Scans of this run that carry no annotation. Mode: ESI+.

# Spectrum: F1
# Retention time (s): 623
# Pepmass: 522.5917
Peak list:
132.9597	75
184.9779	101
190.9247	67
195.9695	126
216.0945	65
216.9347	101
226.9549	83
252.8729	67
255.0675	83
260.9581	101
298.3501	83
308.1399	101
349.1256	70
386.0545	62
389.0174	62
504.5106	65
520.9973	72
522.5974	999

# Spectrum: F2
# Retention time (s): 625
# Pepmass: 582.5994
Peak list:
121.0999	101
226.9501	112
235.9667	174
263.9589	165
265.2516	241
282.2812	999
283.2637	316
283.2897	171
299.3078	137
300.3115	112
331.9426	112
337.1000	112
399.9177	115
468.9175	98
537.5334	577
538.5291	260
580.3152	131
580.6871	112

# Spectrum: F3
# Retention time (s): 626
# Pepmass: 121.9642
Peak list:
79.0545	88
121.9645	999

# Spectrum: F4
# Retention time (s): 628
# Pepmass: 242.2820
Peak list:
85.1007	421
96.0842	242
106.9409	200
107.9682	999
118.0770	189
141.9401	273
158.9583	210
175.0104	294
197.0335	200
203.1016	200
213.9795	179
238.0739	189

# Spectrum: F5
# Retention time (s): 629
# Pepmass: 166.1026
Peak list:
84.0425	48
85.0372	50
107.0597	62
124.0877	999
125.0741	194
148.0853	76

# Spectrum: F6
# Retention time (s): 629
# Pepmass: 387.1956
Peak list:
105.0275	433
122.9858	416
148.9312	383
175.0392	350
184.8646	483
184.9840	350
191.0148	766
216.9239	882
218.8975	366
255.1598	316
277.0556	400
318.2262	533
321.1634	400
323.0538	516
340.9416	350
341.1979	899
385.1822	616
385.2659	999

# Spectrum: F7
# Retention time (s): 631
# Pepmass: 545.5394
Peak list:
104.0078	92
135.0938	128
163.1210	82
189.1336	85
263.2225	95
270.9753	79
298.3542	289
342.1620	95
343.0140	115
345.2336	108
399.1874	85
401.9246	82
527.5341	519
527.8224	95
528.5370	237
536.3141	79
543.5594	95
545.5366	999

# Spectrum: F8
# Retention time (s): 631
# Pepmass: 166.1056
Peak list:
83.0572	113
84.0453	99
103.0520	52
107.0629	42
121.8971	52
122.0816	42
124.0548	64
124.0871	999
125.0839	238
126.0758	44
126.1292	52
148.0135	32
148.0909	139
148.1137	52
149.0795	48

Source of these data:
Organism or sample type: Homo sapiens
Acquired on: impact
Method: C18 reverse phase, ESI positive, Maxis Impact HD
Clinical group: healthy
Material: feces
Extract: ethanol-water (9:1)
Time: day 18
Dataset: Malawi Legume Study
Keywords: Stool, metabolomics
